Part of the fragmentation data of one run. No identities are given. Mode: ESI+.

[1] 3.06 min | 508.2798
#m/z,norm. int.
70.0227,35
86.0574,34
120.0478,84
129.0708,36
136.0452,73
155.0531,27
157.1059,20
183.1248,100
211.1228,70
217.1127,35
229.1348,76
233.1092,32
244.1472,42
247.0938,29
261.1066,27
282.1660,19
326.1956,50
337.2123,33

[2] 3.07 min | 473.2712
#m/z,norm. int.
70.0229,28
86.0575,6
110.0369,3
120.0480,17
127.0551,2
129.0710,4
169.1077,3
183.1246,12
197.1056,3
201.1010,2
211.1232,3
217.1128,35
218.1156,7
229.1351,100
230.1382,17
245.1100,8
263.1229,5
376.2133,4

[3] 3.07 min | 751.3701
#m/z,norm. int.
70.0229,15
120.0478,15
136.0451,29
166.0601,30
169.1075,32
197.1059,40
209.0708,19
233.1092,47
261.1067,69
263.1223,97
264.1253,16
326.1591,70
360.1811,35
392.1734,14
461.2349,21
489.2303,100
490.2332,33
751.3685,65

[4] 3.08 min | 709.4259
#m/z,norm. int.
70.0226,23
120.0481,23
127.0551,39
129.0708,24
155.0539,100
169.1078,41
183.1251,26
197.1059,45
226.1357,31
254.1326,56
263.1221,24
311.1588,22
360.1815,51
385.2361,62
427.2496,24
442.2600,64
521.3051,35
709.4266,89

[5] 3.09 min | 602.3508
#m/z,norm. int.
70.0230,37
86.0576,29
120.0479,40
129.0709,37
136.0452,33
155.0538,24
183.1247,63
197.1054,21
211.1225,67
217.1125,29
229.1344,33
233.1093,33
244.1119,17
244.1471,17
245.1104,22
261.1059,18
279.1182,100
280.1211,19

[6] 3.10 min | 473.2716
#m/z,norm. int.
70.0228,31
86.0574,17
110.0366,7
120.0477,30
129.0710,12
136.0456,6
169.1074,13
183.1247,28
197.1057,11
201.1005,10
211.1224,13
217.1124,45
218.1148,8
229.1348,100
230.1381,18
245.1098,12
263.1239,13
376.2144,7

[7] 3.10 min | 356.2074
#m/z,norm. int.
70.0231,12
84.0049,25
84.0416,17
86.0575,100
87.0612,11
110.0364,18
120.0476,28
129.0341,9
129.0707,24
130.0342,11
132.0700,22
136.0448,5
141.0362,8
159.0651,4
183.1245,5
195.1262,4
197.1053,70
198.1085,12

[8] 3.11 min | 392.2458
#m/z,norm. int.
70.0230,8
84.0415,10
86.0577,53
87.0617,4
103.0187,6
110.0370,14
120.0480,100
121.0513,9
129.0709,15
130.0337,6
136.0458,4
156.0491,5
159.0653,4
166.0601,5
183.1245,3
199.1576,7
233.1442,7
279.1543,7

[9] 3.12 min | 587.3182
#m/z,norm. int.
70.0228,29
86.0579,15
120.0482,21
129.0708,14
136.0452,13
155.0545,14
171.0501,11
183.1247,37
211.1225,17
212.0814,49
217.1127,58
218.1164,9
229.1349,100
230.1378,16
245.1089,10
263.1216,9
331.1643,25
342.2266,9

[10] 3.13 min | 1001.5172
#m/z,norm. int.
155.0533,7
229.1353,48
230.0943,14
230.1391,6
252.1176,5
302.1358,5
337.2125,19
365.2084,24
427.2479,5
530.2946,27
531.2967,9
594.3243,42
595.3276,14
741.3954,8
744.4095,6
772.4066,16
773.4095,6
1001.5151,100

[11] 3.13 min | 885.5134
#m/z,norm. int.
120.0481,5
127.0558,5
155.0539,18
183.1240,5
217.1130,5
229.1350,100
230.1382,14
244.1114,5
245.1111,5
302.1360,10
326.1945,4
360.1826,5
376.2135,10
399.1935,4
427.2479,8
530.2938,40
531.2971,14
882.4991,4

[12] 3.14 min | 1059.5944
#m/z,norm. int.
120.0473,3
155.0539,10
229.1352,100
230.1386,12
274.1389,3
302.1359,11
337.2121,2
360.1815,3
365.2080,3
376.2140,11
399.1923,3
413.2311,5
427.2489,3
530.2944,68
531.2970,22
532.3010,4
594.3246,5
1056.5671,3

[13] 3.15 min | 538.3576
#m/z,norm. int.
70.0227,15
86.0575,10
120.0479,13
129.0703,7
136.0454,6
169.1073,15
183.1247,51
184.1276,7
197.1058,12
211.1226,62
212.1258,9
215.1178,25
216.1203,4
229.1349,100
230.1380,15
310.1996,10
328.2102,5
538.3560,6

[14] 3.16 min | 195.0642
#m/z,norm. int.
69.0011,2
70.0231,2
83.0203,8
98.0231,3
108.0198,1
109.0050,3
110.0368,25
111.0236,1
123.0105,14
124.0807,3
132.9277,3
138.0362,100
139.0394,5
140.0411,1
150.9398,2
154.0461,4
168.9523,1
195.0652,27

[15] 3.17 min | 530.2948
#m/z,norm. int.
70.0231,18
86.0578,5
120.0480,16
127.0548,44
128.0578,3
129.0707,5
136.0451,3
155.0537,56
156.0557,6
183.1239,7
217.1124,5
229.1350,100
230.1383,14
245.1103,3
256.1267,3
274.1382,3
284.1245,8
302.1373,6

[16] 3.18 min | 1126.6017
#m/z,norm. int.
183.1249,4
217.1122,3
244.1479,9
252.1167,2
337.2119,22
338.2153,4
365.2092,22
366.2115,5
372.1464,6
399.1950,4
454.2964,4
491.2265,3
519.2230,5
608.3770,22
609.3764,7
673.2991,6
852.5040,3
1126.6007,100

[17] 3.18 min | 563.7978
#m/z,norm. int.
70.0231,30
86.0575,20
120.0480,43
129.0712,24
136.0452,37
155.0538,40
183.1250,32
217.1126,100
226.1355,14
229.1341,14
244.1471,60
245.1107,29
247.0896,28
252.1163,20
337.2124,63
365.2083,43
372.1458,20
511.3204,14

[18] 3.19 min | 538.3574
#m/z,norm. int.
70.0233,36
84.0417,11
86.0573,29
110.0366,17
120.0476,61
129.0711,31
136.0450,33
155.0537,15
169.1072,27
171.0515,12
183.1249,87
197.1049,24
211.1226,71
212.1259,14
215.1178,47
217.1124,19
229.1346,100
230.1366,11

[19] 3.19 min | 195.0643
#m/z,norm. int.
69.0035,2
70.0228,2
83.0209,5
98.0244,3
109.0049,7
110.0368,25
123.0107,14
124.0797,2
132.9284,3
138.0361,100
139.0385,5
150.9415,3
154.0452,4
195.0641,28

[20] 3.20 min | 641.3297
#m/z,norm. int.
70.0230,18
86.0574,8
120.0480,45
181.0723,10
183.1248,100
184.1277,12
189.0987,8
209.0708,9
211.1225,29
217.1127,15
229.1348,8
245.1094,14
286.1606,45
330.2051,24
425.2108,11
433.2373,10
453.2063,10
538.2988,13

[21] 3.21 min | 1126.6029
#m/z,norm. int.
183.1250,7
229.1357,5
244.1472,10
337.2124,24
338.2153,4
360.1808,10
365.2083,26
366.2119,6
372.1444,6
399.1962,5
454.2958,4
519.2201,5
538.2978,5
566.2963,5
608.3769,24
609.3782,7
673.2985,6
1126.6010,100

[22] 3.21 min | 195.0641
#m/z,norm. int.
69.0023,3
70.0234,2
83.0210,9
98.0240,2
109.0051,5
110.0367,22
123.0103,12
124.0794,2
132.9267,2
138.0360,100
139.0387,4
150.9390,2
154.0444,2
169.1072,1
195.0642,22

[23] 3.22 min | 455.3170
#m/z,norm. int.
70.0228,25
84.0414,7
86.0578,37
110.0366,12
120.0480,20
129.0706,15
183.1247,100
184.1274,17
185.1411,11
197.1055,10
211.1226,63
212.1254,8
213.1383,7
229.1350,11
245.1673,23
263.1226,13
342.2278,28
360.1796,7

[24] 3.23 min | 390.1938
#m/z,norm. int.
70.0226,4
84.0047,8
84.0417,4
86.0574,19
103.0189,4
110.0365,8
120.0478,100
121.0511,10
129.0703,7
130.0333,4
132.0707,6
136.0450,4
166.0599,5
186.0671,10
197.1056,5
231.0936,19
232.0946,2
233.1454,3

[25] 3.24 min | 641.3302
#m/z,norm. int.
70.0229,30
86.0574,28
120.0478,66
129.0712,32
136.0453,34
155.0540,16
169.1070,17
183.1246,100
197.1054,18
211.1230,50
217.1131,25
229.1347,27
245.1108,24
263.1218,25
286.1608,37
330.2055,18
360.1812,18
439.2870,16

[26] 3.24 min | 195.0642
#m/z,norm. int.
69.0012,2
70.0231,2
83.0204,7
98.0233,3
98.9376,1
109.0056,4
110.0370,27
111.0226,1
111.0397,1
123.0104,13
124.0801,3
132.9265,2
138.0359,100
139.0387,5
150.9400,2
154.0453,4
169.1064,1
195.0639,33

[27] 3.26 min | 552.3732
#m/z,norm. int.
70.0229,30
86.0574,26
110.0362,11
120.0478,21
126.0230,13
129.0708,14
183.1248,84
195.0897,12
211.1228,70
212.1243,12
229.1351,100
245.1681,16
308.1836,15
326.1952,73
327.1975,13
342.2283,40
439.2845,92
440.2887,31

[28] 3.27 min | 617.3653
#m/z,norm. int.
84.0418,13
120.0477,25
129.0707,100
136.0452,26
155.0541,13
183.1251,14
211.0865,17
217.1130,14
244.1470,12
339.1906,29
393.9630,15
413.9705,12
455.9817,14
475.9902,18
477.9843,25
486.2669,30
540.0037,68
558.0138,23

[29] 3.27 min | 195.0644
#m/z,norm. int.
69.0021,1
70.0223,2
83.0208,6
98.0239,3
109.0056,3
110.0366,24
123.0098,15
124.0803,1
132.9275,2
136.0443,2
138.0360,100
139.0372,4
150.9397,2
151.0695,4
154.0443,4
178.0981,2
179.1060,2
195.0641,24

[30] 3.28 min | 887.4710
#m/z,norm. int.
155.0544,11
183.1250,15
211.1223,11
233.1089,12
245.1094,9
252.1164,11
261.1072,13
337.2118,49
338.2149,9
365.2082,64
366.2117,13
480.2767,66
481.2795,16
627.3500,12
744.4091,8
772.4050,14
773.4105,7
887.4704,100

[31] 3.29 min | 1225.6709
#m/z,norm. int.
183.1241,3
217.1143,7
229.1337,3
244.1476,5
252.1153,3
326.1957,4
337.2125,15
365.2086,17
366.2125,4
399.1950,3
454.2928,4
471.2173,3
590.2977,3
608.3766,25
609.3800,10
618.2915,5
852.5032,4
1225.6693,100

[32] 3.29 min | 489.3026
#m/z,norm. int.
70.0228,33
86.0575,45
110.0367,19
116.0373,43
120.0479,69
129.0705,18
159.0647,18
170.0336,13
183.1244,100
184.1283,13
211.1225,51
217.1123,38
229.1348,14
231.0937,20
245.1100,27
263.1232,11
342.2278,12
376.2141,14

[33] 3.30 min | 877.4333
#m/z,norm. int.
70.0232,9
86.0569,6
104.0171,6
120.0469,6
129.0706,9
217.1133,42
218.1153,6
226.1349,12
244.1114,12
244.1472,85
245.1109,12
245.1502,7
326.1946,7
390.1396,12
487.1963,11
488.2812,27
489.2873,7
877.4326,100

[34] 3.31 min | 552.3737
#m/z,norm. int.
70.0229,11
86.0577,7
120.0481,2
126.0233,3
183.1249,40
184.1283,5
211.1226,49
212.1257,8
229.1349,100
230.1382,16
306.2044,4
324.2155,10
325.2180,2
326.1952,4
342.2274,6
421.2739,2
439.2853,4
552.3735,8

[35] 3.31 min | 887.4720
#m/z,norm. int.
120.0479,6
155.0540,8
183.1250,12
211.1226,9
233.1096,9
252.1175,8
261.1064,12
337.2124,42
338.2156,8
365.2087,58
366.2131,11
480.2776,62
481.2803,16
627.3503,12
744.4106,7
772.4065,15
773.4102,7
887.4716,100

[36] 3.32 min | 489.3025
#m/z,norm. int.
70.0228,41
84.0412,14
86.0574,52
110.0367,20
116.0369,51
120.0479,100
129.0708,31
136.0456,19
159.0640,16
183.1252,100
184.1287,14
211.1226,43
217.1138,59
229.1360,19
231.0933,26
245.1104,38
279.1556,29
376.2128,21

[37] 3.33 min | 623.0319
#m/z,norm. int.
120.0486,7
129.0711,6
183.1243,8
211.1227,6
289.9286,7
331.9422,11
351.9488,9
353.9454,6
393.9625,26
413.9694,15
415.9648,13
455.9822,21
475.9890,24
477.9850,41
540.0036,100
541.0054,11
558.0146,38
623.0314,84

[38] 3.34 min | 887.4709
#m/z,norm. int.
155.0543,8
183.1251,15
211.1226,11
229.1351,11
233.1092,9
245.1102,7
252.1179,9
261.1066,12
337.2121,44
338.2147,8
365.2088,58
366.2104,11
480.2775,64
481.2803,19
627.3489,12
744.4078,7
772.4065,16
887.4700,100

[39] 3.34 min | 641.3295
#m/z,norm. int.
70.0229,11
86.0574,4
120.0483,7
129.0707,5
155.0532,4
173.1026,6
183.1245,21
201.1003,8
211.1222,13
217.1132,9
229.1347,100
230.1378,11
245.1087,4
263.1214,4
266.0970,17
298.1617,13
385.1769,9
439.2853,7

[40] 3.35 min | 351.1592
#m/z,norm. int.
70.0221,13
84.0412,18
110.0370,28
118.0321,25
120.0476,27
129.0710,21
130.0336,100
132.0503,28
136.0455,11
143.0443,11
144.0515,66
146.0312,63
156.0524,23
158.0592,15
174.0657,19
176.0817,39
186.0661,26
188.0466,39

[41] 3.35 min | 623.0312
#m/z,norm. int.
120.0475,6
183.1245,8
211.1223,7
229.1348,6
289.9296,8
331.9417,14
351.9485,9
393.9621,26
413.9697,17
415.9650,15
455.9819,19
457.9788,7
475.9884,24
477.9847,42
540.0033,100
541.0056,10
558.0145,35
623.0312,83

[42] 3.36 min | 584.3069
#m/z,norm. int.
70.0228,22
86.0576,12
120.0479,35
129.0703,10
181.0738,8
183.1245,100
184.1282,10
211.1227,59
212.1263,7
217.1125,41
229.1348,78
230.1382,11
245.1101,36
245.1682,14
342.2269,42
343.2300,9
376.2143,12
473.2706,12

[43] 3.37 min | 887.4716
#m/z,norm. int.
120.0477,10
155.0543,13
183.1243,19
211.1225,16
229.1349,23
233.1091,11
261.1067,13
337.2124,53
338.2136,10
360.1837,10
365.2086,63
366.2113,14
383.2191,21
480.2770,62
481.2796,15
627.3499,18
772.4026,17
887.4719,100

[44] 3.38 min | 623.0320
#m/z,norm. int.
183.1250,28
185.1035,10
211.1229,19
229.1350,85
230.1382,12
282.1659,23
331.9422,13
393.9625,25
413.9693,14
415.9650,13
439.2861,9
455.9823,20
475.9897,23
477.9854,39
540.0042,100
541.0068,10
558.0145,36
623.0320,80

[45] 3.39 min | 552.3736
#m/z,norm. int.
70.0230,13
86.0577,9
98.0233,2
126.0229,3
183.1248,43
184.1282,5
211.1226,49
212.1256,7
229.1349,100
230.1383,16
231.1407,2
306.2042,4
324.2154,8
325.2190,2
342.2267,5
421.2733,2
439.2842,3
552.3727,6

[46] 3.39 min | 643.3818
#m/z,norm. int.
70.0229,9
120.0478,9
127.0548,29
155.0536,57
183.1248,100
184.1278,13
211.1226,70
212.1259,11
217.1123,12
245.1101,10
245.1674,17
284.1242,25
302.1360,14
342.2273,90
343.2304,21
371.1989,9
399.1941,14
484.2864,10

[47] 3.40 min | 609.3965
#m/z,norm. int.
70.0229,13
86.0577,3
115.0530,2
120.0475,4
143.0884,9
155.0533,2
171.0872,8
183.1247,31
184.1276,4
211.1223,15
229.1349,100
230.1377,15
268.1488,35
269.1523,7
342.2274,3
353.2448,6
381.2403,5
439.2845,7

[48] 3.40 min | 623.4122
#m/z,norm. int.
70.0230,11
183.1248,26
185.1043,10
211.1227,17
229.1350,91
230.1384,13
282.1660,24
331.9423,13
351.9495,9
393.9624,23
413.9698,14
415.9648,14
455.9820,19
475.9901,21
477.9851,39
540.0034,100
541.0065,10
558.0145,34

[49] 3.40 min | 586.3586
#m/z,norm. int.
70.0229,24
86.0576,23
120.0477,33
129.0710,12
183.1247,100
184.1283,14
211.1226,76
212.1257,11
217.1126,54
229.1356,32
245.1097,59
245.1684,13
246.1143,11
263.1225,19
324.2148,10
342.2275,30
343.2306,9
358.2013,18

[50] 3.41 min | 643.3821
#m/z,norm. int.
70.0228,12
120.0478,11
127.0549,30
155.0536,56
183.1247,100
184.1281,12
211.1226,62
212.1260,9
217.1127,11
245.1098,10
245.1678,16
284.1241,23
302.1363,12
342.2272,71
343.2308,17
371.1989,8
399.1946,12
484.2865,7

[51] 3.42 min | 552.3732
#m/z,norm. int.
70.0230,16
84.0409,5
86.0576,13
110.0366,9
120.0481,12
129.0705,10
136.0451,7
155.0535,4
183.1249,44
184.1277,8
211.1221,42
212.1254,7
229.1346,100
230.1379,15
263.1222,5
306.2032,5
324.2168,8
342.2272,5

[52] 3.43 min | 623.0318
#m/z,norm. int.
70.0227,6
183.1246,10
211.1226,7
229.1347,23
289.9286,8
331.9420,13
351.9501,8
393.9623,25
413.9704,16
415.9647,14
455.9813,21
457.9766,6
475.9890,24
477.9854,39
540.0034,100
541.0058,11
558.0146,36
623.0314,93

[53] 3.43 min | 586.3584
#m/z,norm. int.
70.0231,15
86.0574,15
120.0479,13
129.0704,8
183.1247,59
184.1277,7
211.1227,65
212.1254,9
217.1122,14
229.1354,18
245.1096,17
263.1224,100
264.1252,21
324.2159,11
342.2272,5
358.2003,5
376.2137,8
586.3589,9

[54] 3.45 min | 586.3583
#m/z,norm. int.
70.0228,15
86.0579,13
110.0358,4
120.0477,12
129.0709,8
136.0450,4
183.1248,52
184.1281,6
211.1226,60
212.1262,9
217.1122,9
229.1346,16
245.1106,8
263.1221,100
264.1253,20
324.2151,9
376.2148,6
586.3577,10

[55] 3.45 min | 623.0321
#m/z,norm. int.
183.1248,8
229.1347,6
289.9288,7
302.1354,5
331.9424,12
351.9496,9
353.9459,5
393.9619,25
413.9708,15
415.9652,15
455.9819,21
457.9783,7
475.9891,25
477.9850,39
540.0036,100
541.0061,10
558.0150,35
623.0306,91

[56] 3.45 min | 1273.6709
#m/z,norm. int.
183.1242,6
217.1124,10
233.1092,6
244.1469,9
252.1148,4
337.2116,16
338.2164,5
365.2085,26
366.2155,5
376.1801,6
399.1940,5
454.2980,5
519.2195,5
608.3751,30
609.3392,8
609.3776,15
852.4983,6
1273.6704,100

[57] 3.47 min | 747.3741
#m/z,norm. int.
70.0230,9
86.0576,10
116.0374,8
136.0450,6
183.1248,6
211.1224,7
229.1352,4
233.1091,100
234.1122,15
261.1061,42
262.1097,7
279.1185,10
326.1948,6
372.1819,10
376.1770,21
377.1801,5
469.2394,10
470.2414,4

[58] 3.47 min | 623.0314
#m/z,norm. int.
183.1248,5
211.1226,5
229.1352,5
289.9283,7
329.9461,5
331.9417,13
351.9494,9
393.9625,24
413.9690,15
415.9655,14
455.9812,19
457.9794,7
475.9899,22
477.9839,41
540.0032,100
541.0057,9
558.0144,34
623.0311,85

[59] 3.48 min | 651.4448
#m/z,norm. int.
70.0228,13
86.0576,11
120.0479,9
129.0704,8
136.0454,7
169.1075,7
183.1249,56
184.1276,9
185.1405,10
211.1229,58
212.1259,8
213.1396,15
229.1354,100
230.1389,13
310.1987,22
324.2166,9
328.2109,20
439.2834,11

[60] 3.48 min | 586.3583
#m/z,norm. int.
70.0226,31
86.0572,24
110.0369,16
120.0486,29
129.0708,25
136.0455,19
155.0540,14
169.1070,11
183.1244,71
197.1039,10
211.1233,80
212.1262,10
217.1135,19
229.1360,41
245.1118,14
263.1223,100
264.1255,21
586.3588,10

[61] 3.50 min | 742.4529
#m/z,norm. int.
127.0548,21
155.0537,51
183.1248,84
211.1228,100
231.1510,34
245.1100,15
284.1245,27
302.1364,24
324.2159,43
371.1998,16
399.1945,28
441.3009,82
442.3040,23
484.2880,26
512.2831,28
597.3749,17
625.3700,28
742.4515,30

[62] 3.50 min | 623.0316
#m/z,norm. int.
269.9207,5
289.9284,8
331.9427,14
351.9500,8
353.9456,6
373.9542,5
393.9622,27
395.9578,5
413.9702,14
415.9655,14
455.9825,20
457.9796,6
475.9895,24
477.9845,42
540.0032,100
541.0041,9
558.0153,35
623.0312,85

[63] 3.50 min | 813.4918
#m/z,norm. int.
70.0227,21
183.1247,77
211.1230,98
217.1141,59
226.1000,53
231.1505,28
245.1105,23
324.2154,49
345.1817,47
373.1783,23
441.3000,100
442.2413,20
442.3042,32
470.2347,35
555.3275,19
583.3225,44
696.4095,31
813.4885,62

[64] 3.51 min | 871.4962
#m/z,norm. int.
155.0537,20
183.1246,75
211.1222,82
217.1132,32
229.1354,32
231.1510,22
266.0952,28
284.1084,20
324.2155,52
385.1776,33
403.1899,35
413.1761,34
441.3014,100
442.3038,24
623.3208,24
641.3289,28
754.4177,24
871.4954,68

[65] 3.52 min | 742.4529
#m/z,norm. int.
127.0547,21
155.0536,47
183.1247,83
211.1227,100
217.1131,14
231.1509,30
245.1099,14
284.1244,27
302.1365,23
324.2156,35
399.1946,25
441.3009,68
442.3036,19
484.2885,21
512.2829,22
597.3752,15
625.3708,25
742.4512,24

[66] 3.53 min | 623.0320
#m/z,norm. int.
289.9290,7
290.9116,5
329.9471,5
331.9431,11
351.9489,9
353.9456,5
393.9622,23
395.9585,4
413.9699,15
415.9657,14
455.9823,20
457.9777,6
475.9892,22
477.9849,37
540.0036,100
541.0073,8
558.0148,33
623.0314,85

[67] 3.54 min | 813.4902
#m/z,norm. int.
169.1065,29
183.1252,77
187.0844,26
197.1058,56
211.1230,81
217.1126,28
226.0986,30
229.1355,33
245.1122,25
295.1492,42
324.2140,26
360.1806,53
441.3009,49
491.2825,100
492.2845,29
560.3056,55
631.3466,68
813.4787,31

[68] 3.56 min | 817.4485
#m/z,norm. int.
120.0479,24
136.0445,27
159.0840,23
169.1073,33
183.1241,52
187.0835,40
197.1053,53
211.1225,65
217.1124,25
229.1348,56
295.1513,35
360.1805,61
491.2815,100
492.2867,26
560.3057,61
631.3428,65
814.4323,28
817.4489,85

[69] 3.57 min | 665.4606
#m/z,norm. int.
70.0232,12
86.0572,12
110.0365,8
120.0477,12
129.0705,18
136.0453,15
183.1246,40
184.1283,7
199.1590,10
211.1223,35
227.1553,23
229.1349,100
230.1376,17
324.2151,27
325.2156,7
342.2279,16
439.2869,23
440.2882,7

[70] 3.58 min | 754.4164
#m/z,norm. int.
70.0228,15
86.0578,9
120.0481,11
183.1248,100
184.1280,13
211.1227,44
217.1127,16
229.1356,12
266.0970,46
342.2273,39
343.2297,9
385.1775,53
386.1806,12
413.1745,35
414.1772,11
510.2316,12
595.3245,12
623.3184,12

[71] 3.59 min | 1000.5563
#m/z,norm. int.
183.1263,7
211.1237,6
229.1357,21
233.1090,8
252.1163,8
261.1075,8
337.2119,31
338.2156,6
365.2088,35
366.2127,7
512.2845,6
593.3656,50
594.3671,14
740.4352,11
744.4053,7
772.4063,17
773.4075,10
1000.5567,100

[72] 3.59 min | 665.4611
#m/z,norm. int.
70.0229,15
86.0574,14
120.0482,11
129.0707,18
136.0462,11
183.1245,79
184.1270,11
211.1228,88
212.1256,13
227.1561,18
229.1348,100
245.1685,12
324.2156,28
326.1953,11
342.2272,61
343.2308,13
439.2868,19
665.4582,23

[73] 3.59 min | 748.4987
#m/z,norm. int.
86.0579,11
120.0485,15
129.0705,14
169.1074,14
183.1244,48
197.1053,26
211.1234,39
229.1346,100
230.1386,16
308.1840,11
310.1980,12
342.2278,18
385.1798,17
407.2570,11
439.2856,24
492.3556,14
520.3441,19
748.4984,30

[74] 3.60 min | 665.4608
#m/z,norm. int.
70.0231,15
86.0573,16
110.0374,8
129.0707,15
136.0453,10
183.1247,91
184.1283,9
211.1231,100
212.1257,17
227.1559,9
229.1344,57
245.1685,15
306.2035,9
324.2157,28
342.2270,67
343.2300,20
421.2750,8
665.4603,25

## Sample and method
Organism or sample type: Paenibacillus
Acquired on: impact HD
Medium: Nutrient Broth
Time: 96 h
Material: bacterial culture extract
Title: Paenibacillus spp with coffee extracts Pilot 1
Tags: Paenibacillus, Coffee
